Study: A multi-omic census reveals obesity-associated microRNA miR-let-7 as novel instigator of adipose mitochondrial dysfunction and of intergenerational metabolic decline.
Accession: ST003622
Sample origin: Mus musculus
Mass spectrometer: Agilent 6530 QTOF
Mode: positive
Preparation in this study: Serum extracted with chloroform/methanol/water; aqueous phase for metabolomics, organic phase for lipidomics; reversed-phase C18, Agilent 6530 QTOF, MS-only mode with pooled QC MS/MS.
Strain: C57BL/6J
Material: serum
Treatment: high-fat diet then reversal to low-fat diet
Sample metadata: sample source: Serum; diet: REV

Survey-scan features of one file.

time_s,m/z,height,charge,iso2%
70,408.028,3.6e3,1,-
70,236.997,2.3e3,-,-
70,157.011,2.3e3,-,-
70,381.038,2.2e3,-,-
70,371.035,1.8e3,-,-
70,586.012,1.4e3,-,-
70,190.947,1.3e3,-,-
70,387.045,1.1e3,-,-
71,194.967,2.0e3,-,-
71,101.062,1.5e3,-,-
71,191.040,1.5e3,-,-
71,588.086,1.4e3,-,-
71,505.999,9.6e2,-,-
71,393.019,8.6e2,-,-
71,527.980,7.5e2,-,-
71,424.001,6.8e2,-,-
71,152.052,1.3e3,-,-
71,384.117,1.1e3,-,-
71,263.074,1.1e3,-,-
71,193.095,1.0e3,-,-
71,227.076,7.3e2,-,-
71,189.124,3.9e3,-,-
71,186.086,3.1e3,-,-
71,170.041,2.0e3,-,-
71,136.055,1.3e3,-,-
71,318.966,1.3e3,-,-
71,430.010,8.5e2,-,-
72,219.096,4.2e3,-,-
72,241.081,1.7e3,-,-
72,217.134,4.2e3,-,-
72,211.106,2.0e3,-,-
72,318.054,1.3e3,-,-
72,220.014,2.5e3,-,-
72,221.019,9.4e2,-,-
72,222.882,9.1e2,-,-
72,180.896,7.7e2,-,-
72,287.997,7.1e2,-,-
73,301.110,1.7e3,-,-
73,277.969,1.0e3,-,-
73,325.063,7.7e2,-,-
73,235.982,7.2e2,-,-
73,55.055,2.6e3,-,-
73,400.070,1.2e3,-,-
73,178.024,8.3e2,-,-
73,146.093,4.3e3,-,-
73,263.169,1.5e3,-,-
73,330.054,8.1e2,-,-
74,148.095,4.1e3,-,-
74,251.159,2.0e3,-,-
74,176.119,1.0e3,-,-
74,198.092,8.9e2,-,-
74,141.070,9.8e2,-,-
74,283.035,7.6e2,-,-
74,164.092,1.9e3,-,-
74,158.005,1.8e3,-,-
74,206.967,1.3e3,-,-
74,310.949,1.1e3,-,-
74,169.984,1.0e3,-,-
74,289.044,1.0e3,-,-
74,263.076,8.2e2,-,-
75,336.126,1.3e3,-,-
75,245.076,1.2e3,-,-
75,178.125,9.2e2,-,-
75,177.023,2.6e3,-,-
75,212.976,2.0e3,-,-
75,270.935,1.4e3,-,-
75,226.083,1.3e3,-,-
75,288.120,1.1e3,-,-
75,402.959,9.0e2,-,-
75,248.953,8.8e2,-,-
75,163.060,7.2e2,-,-
75,236.985,7.0e2,-,-
75,110.012,6.8e2,-,-
75,177.025,3.0e3,-,-
75,289.136,2.6e3,-,-
75,172.039,2.6e3,-,-
75,441.111,2.2e3,-,-
75,214.022,1.3e3,-,-
75,463.092,1.0e3,-,-
75,192.996,7.2e2,-,-
76,203.137,4.2e3,-,-
76,90.055,3.1e3,-,-
76,324.103,2.6e3,-,-
76,171.017,1.9e3,-,-
76,269.074,1.2e3,-,-
76,345.022,7.3e2,-,-
76,263.136,1.2e3,-,-
76,477.170,1.2e3,-,-
76,318.099,7.4e2,-,-
77,341.157,2.5e3,-,-
77,345.175,2.2e3,1,-
77,367.158,1.2e3,-,-
77,323.008,9.6e2,-,-
77,359.166,9.4e2,-,-
77,106.170,8.6e2,-,-
77,423.187,7.8e2,-,-
77,100.076,2.5e3,-,-
77,86.096,2.0e3,-,-
77,266.054,1.8e3,-,-
77,428.287,1.0e3,-,-
